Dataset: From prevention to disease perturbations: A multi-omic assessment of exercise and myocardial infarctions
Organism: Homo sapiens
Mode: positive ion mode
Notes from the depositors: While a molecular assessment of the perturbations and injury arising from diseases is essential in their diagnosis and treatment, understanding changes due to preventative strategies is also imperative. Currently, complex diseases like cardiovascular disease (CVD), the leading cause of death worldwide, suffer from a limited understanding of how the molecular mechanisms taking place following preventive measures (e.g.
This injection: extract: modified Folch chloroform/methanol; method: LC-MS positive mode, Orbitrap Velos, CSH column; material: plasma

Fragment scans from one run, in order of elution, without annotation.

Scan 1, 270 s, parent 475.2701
415.0800 100
416.1858 67
429.3395 58
457.2153 51
430.2814 43
417.1022 37
456.4941 33
419.1247 22
341.1633 21
458.2466 19
357.2086 17
261.0443 16
439.3784 10
447.1337 10
377.2463 8
434.2724 8
430.9844 7
263.1579 7

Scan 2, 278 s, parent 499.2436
481.2158 100
482.3056 69
439.0341 54
441.1595 47
365.1914 38
377.3662 29
467.3908 29
490.7839 27
455.3218 24
435.4013 18
254.1053 17
343.1590 13
295.1130 12
458.0550 12
383.2543 12
411.2247 11
471.3708 11
414.3572 11

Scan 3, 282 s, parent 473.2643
455.1708 100
415.2449 32
456.2827 31
413.4387 30
427.2847 28
329.2905 28
437.3172 25
429.0472 21
371.1368 21
387.0186 19
321.0622 18
337.1395 16
357.0353 16
353.2603 16
339.1637 15
417.2679 14
441.4680 14
454.2862 12

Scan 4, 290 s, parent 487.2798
469.1620 100
429.1008 78
426.7689 76
470.2195 43
401.9916 42
451.4686 41
427.4771 36
468.4156 28
428.3728 27
404.8225 25
446.1600 23
442.7554 21
367.1934 19
387.1782 19
478.7876 18
357.1396 18
344.0435 18
397.3022 16

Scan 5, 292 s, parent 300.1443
244.1891 100
271.2904 36
283.2019 34
272.2807 26
240.0106 16
199.1568 13
239.2193 13
242.0653 11
255.2178 10
97.0745 10
258.9090 9
241.0623 8
264.2400 6
183.9745 5
193.1211 5
214.9922 4
223.2820 4
264.9483 3

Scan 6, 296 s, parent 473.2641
455.2103 100
414.9921 86
357.1772 47
417.2108 32
437.1113 26
429.1319 23
391.0611 20
338.7447 20
428.1707 16
454.3021 16
427.1301 15
456.0998 15
329.0446 15
415.8975 14
413.1607 13
411.2577 11
181.0813 10
430.3117 10

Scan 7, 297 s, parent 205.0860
162.0994 100
163.1026 48
161.0958 34
205.0865 31
176.1148 16
177.1183 14
164.9210 9
142.9705 5
104.1085 4
127.8847 4
133.0548 4

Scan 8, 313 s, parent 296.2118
279.1344 100
223.1312 60
222.1503 28
278.3387 17
221.1408 5

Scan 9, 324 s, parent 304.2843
122.0366 100
286.2461 25
256.2144 15
287.1943 12
74.0869 8
118.0397 6

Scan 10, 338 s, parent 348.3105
348.3155 100
256.2520 18
300.3005 11
330.2977 9
166.0650 5
122.0175 4
331.2484 3
268.2812 1
260.2589 1
304.3087 1
289.9329 1
289.1395 1
86.0345 1
262.9850 1
288.0480 1
312.9511 1
193.0759 1

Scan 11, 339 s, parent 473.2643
455.3789 100
415.2829 62
412.9467 43
388.0779 36
454.3926 33
414.2435 27
417.1204 24
430.9545 19
337.2442 16
456.4661 16
429.1382 16
343.2134 15
431.9308 15
354.8302 14
353.2127 13
371.1287 12
350.1521 11
437.1048 11

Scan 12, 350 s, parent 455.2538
437.0986 100
395.1488 91
397.1511 68
371.1656 53
438.3104 43
355.8178 36
419.1587 24
396.0851 24
228.1875 20
411.3671 20
369.8912 16
259.2958 15
321.1121 15
372.9838 15
413.9053 15
413.1887 13
420.3708 12
211.2065 12

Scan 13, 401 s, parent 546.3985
184.0733 100
104.1067 40
185.0768 31
186.0776 13
105.1100 10
527.3322 8
133.0857 6
528.3342 6
291.2317 4
124.9996 3
247.2061 2
165.0910 2

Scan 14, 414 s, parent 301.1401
301.1416 100
245.0785 1

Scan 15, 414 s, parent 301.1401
283.3035 100
255.2219 78
254.3117 72
245.1444 48
282.2787 46
241.2532 33
244.2589 24
227.1074 22
284.1487 21
173.0592 19
106.1377 16
189.2172 15
259.1974 14
273.1457 13
257.0135 12
201.1993 10
163.1461 10
243.2712 9

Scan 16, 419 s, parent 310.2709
310.2687 100
292.2351 15
278.2904 13
277.2592 9
293.1706 9
176.1311 6
177.1043 5
239.2309 5
268.1926 4
131.0626 4
275.2686 4
173.1372 3
130.0903 2
167.0601 2
237.2608 2
198.2014 2
218.1833 2
220.1741 2

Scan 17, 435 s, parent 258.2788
240.2409 100
76.1085 94
104.1145 82
241.1403 31
203.2412 24
186.0270 21
230.2281 16
136.9776 13
197.9742 13
81.0591 12
200.0401 12
216.7594 11
202.2227 9
234.7706 9
155.1520 8
224.0293 8
173.8878 8
223.2368 7

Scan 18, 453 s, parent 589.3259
531.2432 100
518.3211 32
571.4625 24
570.4508 15
530.1218 11
544.3308 10
572.4017 7
545.3894 7
580.0622 5
307.1862 5
580.9154 5
529.1295 5
559.3904 4
557.6362 4
519.2925 4
397.2151 4
411.2662 4
235.1760 4

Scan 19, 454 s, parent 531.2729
411.1722 100
307.0888 78
235.1429 74
397.1988 58
119.0721 50
133.0266 44
243.0643 36
513.4049 32
514.3809 22
279.1089 19
390.2798 17
261.1234 12
237.1372 12
247.1583 7
199.1112 6
277.0907 6
389.3409 6
217.1163 6

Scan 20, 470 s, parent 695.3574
184.0280 100
639.3638 44
677.5042 38
637.5301 33
659.4557 22
678.5230 18
325.2756 12
657.3478 12
658.4591 10
635.2875 10
676.5155 9
533.4935 9
610.3774 9
636.4969 8
634.3086 8
185.0672 8
307.3526 7
591.3129 7

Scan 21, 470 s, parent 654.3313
184.0732 100
463.2196 13
104.1066 7
550.3461 5
524.2752 5
581.2467 4
475.2736 4
203.0108 4
515.1611 4
525.1606 3
130.8268 2
596.0047 2
98.0846 2
272.2817 2
444.5027 2
219.8729 2
146.0630 2
389.9163 2

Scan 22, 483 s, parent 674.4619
601.2260 100
545.2419 74
657.3662 59
639.3570 25
583.3141 16
656.6221 14
544.6230 9
527.2290 9
601.9025 6
615.2969 3
655.5906 3
599.9299 3
489.2395 3
379.1926 2
614.3286 2

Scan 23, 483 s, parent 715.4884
658.2802 100
184.0729 31
283.2632 15
104.1066 14
284.2654 13
95.0682 7
456.1768 7
715.4875 6
353.4237 6
398.7731 6

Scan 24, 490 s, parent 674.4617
184.0733 100
104.1067 36
491.3638 13
445.2693 9
473.2616 9
615.3553 8
133.0854 7
323.1856 7
149.0167 5
128.9539 5
610.7043 5
164.9202 5
267.1234 4
435.3766 4
451.2125 4
529.3909 4
342.2076 4
204.1560 4

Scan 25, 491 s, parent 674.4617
601.3127 100
657.3768 83
545.2157 71
656.3528 25
639.4137 24
583.3912 17
615.3236 13
614.5616 7
504.3229 7
184.0592 6
589.3452 6
527.3183 6
571.1938 5
631.4129 3
613.7406 3
616.2359 3
489.2624 3
602.7284 2

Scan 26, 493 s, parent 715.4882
657.2642 100
698.3806 83
697.4278 77
639.2336 71
533.2869 70
655.0126 59
632.9788 52
612.1598 43
656.0247 33
532.2803 32
658.3779 32
630.2339 27
679.4026 27
631.2489 25
638.3406 21
674.2461 18
283.3179 18
613.0651 17

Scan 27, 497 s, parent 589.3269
530.3297 100
531.2525 96
571.3327 49
589.3254 29
504.1181 25
529.3281 16
553.0976 16
545.3441 14
572.3824 13
528.2307 11
570.3069 10
580.8391 10
507.1318 7
532.2416 7
553.8185 5
423.2965 5
446.2981 5
505.2238 4

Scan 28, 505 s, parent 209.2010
149.0077 100
191.0080 88
167.0198 53
139.1852 17

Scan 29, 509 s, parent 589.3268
531.1959 100
571.4485 88
530.3503 57
570.4229 56
529.1524 44
553.2756 36
504.3451 27
507.1695 26
503.6020 19
505.1597 18
515.2441 18
431.2679 17
469.3683 15
270.2693 15
528.3853 13
558.2535 13
488.0114 12
501.4087 11

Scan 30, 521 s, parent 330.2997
270.2949 100
244.2702 31
87.0645 19

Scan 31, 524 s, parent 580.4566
321.2193 100
571.2468 28
301.2086 14
265.1374 7
572.0310 5
302.1866 5
324.2227 5
562.4999 3
304.3470 2
561.5637 2

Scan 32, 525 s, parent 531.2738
411.1145 100
307.0946 91
235.1335 87
397.1374 70
243.0361 54
132.9962 50
119.0252 50
279.1356 23
513.2400 20
471.2922 18
261.1863 17
237.1483 13
199.0542 8
277.0955 7
187.0387 7
472.5319 6
247.1984 6
295.1228 6

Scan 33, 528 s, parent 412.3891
371.2198 100
295.1942 34
157.0264 13
128.9536 8
244.2616 7
376.8030 7
223.1124 7
292.0386 7
384.3117 7
110.0086 7
384.0265 6

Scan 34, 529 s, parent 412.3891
371.2231 100
301.0977 29
394.3799 16
353.2769 16
395.2745 11
354.2428 8
352.3077 7
327.0548 7
377.2913 3
372.0222 3
313.1705 3

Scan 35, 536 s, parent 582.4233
322.2092 100
321.2057 73
283.2631 48
104.1067 36
526.2603 25
298.0149 12
323.2111 12
266.1466 10
270.2788 10
283.9939 9
265.1427 8
184.0730 8
284.0152 7
249.9945 6
523.2127 5
99.0435 5
397.1064 4
533.4352 4

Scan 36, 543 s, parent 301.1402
301.1383 100
272.2823 60
282.3526 42
91.0347 38
273.3283 24
102.1372 15
283.2781 14
270.2664 10
245.0870 4
256.2678 3
271.3372 3
241.0939 2
168.1324 2
242.2630 2
169.1416 2
212.1571 2
198.0094 1
185.1181 1

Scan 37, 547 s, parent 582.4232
283.2630 100
322.2096 35
321.2055 24
104.1068 15
265.1430 14
288.2898 14
270.2787 12
266.1466 10
323.2133 5
221.1178 4
523.3147 4
133.0861 3
271.2826 3
267.1942 3
526.2646 3
185.0102 2
170.9956 2
563.4482 2

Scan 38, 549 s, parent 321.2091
303.2452 100
195.1929 92
261.1128 38
304.1252 27
279.9735 23
133.1510 23
279.2575 18
205.1661 18
289.2874 16
215.1194 16
177.1344 14
149.0268 12
263.2675 11
233.1041 9
265.3078 9
197.2391 9
141.1816 8
209.0748 7

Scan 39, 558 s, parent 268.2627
100.0345 100
86.0641 33
250.1873 4

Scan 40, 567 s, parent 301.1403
301.1435 100
270.3317 34
283.2691 17
282.3495 16
227.2821 11
245.0923 6
258.1378 3
254.7399 3
273.2867 3
259.0086 3
177.1499 2
241.2332 1
242.8624 1
228.2772 1
173.2033 1
242.0603 1
171.0142 1
273.9208 1

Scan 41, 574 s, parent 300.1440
282.2128 100
272.2659 63
283.2427 37
240.0394 15
281.1611 10
242.2072 8
212.2269 5
258.2312 4
100.0576 4
268.2229 3
199.0095 3
199.9769 3
207.0521 3
108.0359 3
73.0976 3
263.7573 3
172.1786 3
247.2560 3

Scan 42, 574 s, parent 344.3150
344.3181 100
270.2789 35
288.2895 24
101.0594 22
283.2627 3
106.0859 1
244.2632 1
326.3075 1

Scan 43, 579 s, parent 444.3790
185.1535 100
325.3281 39
300.1449 28
270.2769 15
128.9542 15
290.8573 14
416.3187 14
145.1034 13
134.8290 13
324.1117 12
404.7899 11
264.2549 11
260.2868 11
231.8702 11
90.9232 10
254.8528 10
186.9778 9

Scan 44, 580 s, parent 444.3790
185.1867 100
426.3447 57
324.2867 56
427.3563 50
384.1478 45
358.9420 38
425.4294 34
288.2743 32
387.1733 31
257.2805 29
270.3063 23
285.2047 23
305.1641 20
359.9647 17
400.7738 15
271.3266 15
386.2611 15
316.2358 15

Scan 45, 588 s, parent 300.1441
282.2409 100
272.2873 20
283.2483 19
271.3153 7
257.9854 5
215.0249 5
199.0605 3
244.2689 3
242.1116 2

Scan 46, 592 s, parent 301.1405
301.1451 100
301.3289 19
301.2161 1
300.9950 1
301.2831 1
301.2637 1
301.2035 1

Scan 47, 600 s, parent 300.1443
300.1488 100
282.1848 61
272.2298 61
239.8676 48
283.1172 25
198.9482 12
268.2490 12
258.2727 10
242.1572 9
259.1359 9
256.0430 7
225.8971 6
196.9812 6
255.1804 6
198.1483 5
265.1930 5
185.1778 4
106.0609 4

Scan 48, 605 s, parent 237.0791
104.1418 100
219.2328 80
195.9520 14
195.0875 14
191.2025 13
179.1049 11
95.1212 10
149.1734 9
193.0796 8
177.0321 8
140.0650 8
105.0651 8
171.1757 7
209.0615 6
151.1158 5
178.0636 4
156.9856 4
220.0809 4

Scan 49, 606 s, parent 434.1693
385.1303 100
417.1572 43
416.2445 31
237.0369 25
376.1320 19
415.4748 13
320.9018 12
348.9010 10
392.6732 9
322.9618 6
374.3238 6
321.9535 5
390.0791 5
318.0939 5
311.3114 5
383.6885 4
149.0740 4
388.3055 3

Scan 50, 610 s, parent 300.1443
300.1432 100
282.2802 84
271.3228 44
283.2607 31
239.9266 27
268.0797 18
168.0203 14
242.7520 13
245.0956 10
253.2582 9
259.0663 7
240.9088 6
236.9544 4
226.1896 4
199.1278 4
123.0931 4
247.2250 4
117.1482 4

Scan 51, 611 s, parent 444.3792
185.1536 100
270.2791 36
271.2823 21
128.9532 13
300.1426 10
164.9201 8
325.3300 8
342.2984 8
388.3067 7
324.3256 6
341.0141 5
223.8397 5
311.2940 5
172.0211 4
159.1523 4
362.3625 4
261.1306 3

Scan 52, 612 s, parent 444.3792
185.2370 100
270.3068 45
271.2648 37
426.3335 34
359.0464 32
427.4024 22
325.4041 18
386.2054 17
342.3331 16
425.4714 12
341.0236 12
311.3456 11
257.2467 11
384.3175 9
285.1767 9
362.9481 9
157.1689 7
326.9877 6

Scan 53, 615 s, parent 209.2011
149.0331 100
190.9940 87
167.0386 51
139.1114 15
173.1537 6
153.0865 4

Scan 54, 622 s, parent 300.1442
282.3418 100
283.2772 18
240.0323 16
271.3131 11
281.2350 8
212.2505 7
154.1678 7
258.0775 6
256.1751 6
242.0537 5
185.0062 4
240.9195 4
254.2952 4
215.0784 4
257.0399 4
239.0236 2

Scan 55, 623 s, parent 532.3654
396.3760 100
514.4319 92
476.2609 77
515.4337 76
474.4211 63
513.4486 48
486.4488 45
447.0650 41
496.6795 32
447.7463 28
472.2312 27
526.7023 23
523.6585 20
356.8413 20
524.3677 20
495.5136 18
254.2070 17
488.1595 15

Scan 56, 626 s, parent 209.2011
149.0338 100
191.1367 95
166.9946 60
139.1502 16
182.1844 12

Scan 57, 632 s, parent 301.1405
282.2763 100
283.2584 79
240.0849 23
241.0050 22
245.1079 20
242.1224 11
171.0031 7
255.2690 7
189.1382 6
259.9781 6
228.1229 5
242.7789 5
137.1088 5
163.2032 5
133.1504 5
244.0240 5
192.0306 4
168.1396 4

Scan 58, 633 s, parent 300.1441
282.2860 100
283.2125 11
258.0368 5
240.1594 5
168.9191 4
241.2153 3
245.2645 3
204.1647 2
253.1943 2
281.0355 2

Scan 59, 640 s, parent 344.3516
134.0741 100
327.2020 46
284.2483 25
326.3232 22
309.1462 11
312.3102 8
262.9787 8
270.2588 8
302.9170 6
302.0822 6
285.9787 5
88.0985 5
304.0324 4
213.1232 3
211.9446 3
241.2540 3
316.2654 3
116.1262 3

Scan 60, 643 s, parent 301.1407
301.1440 100
268.3148 54
283.1458 10
245.0947 8
282.2510 5
241.1169 4
243.0161 3
189.0543 3
171.0543 2
258.2404 2
255.0403 2
284.2776 1
137.1170 1
205.2405 1
173.1175 1
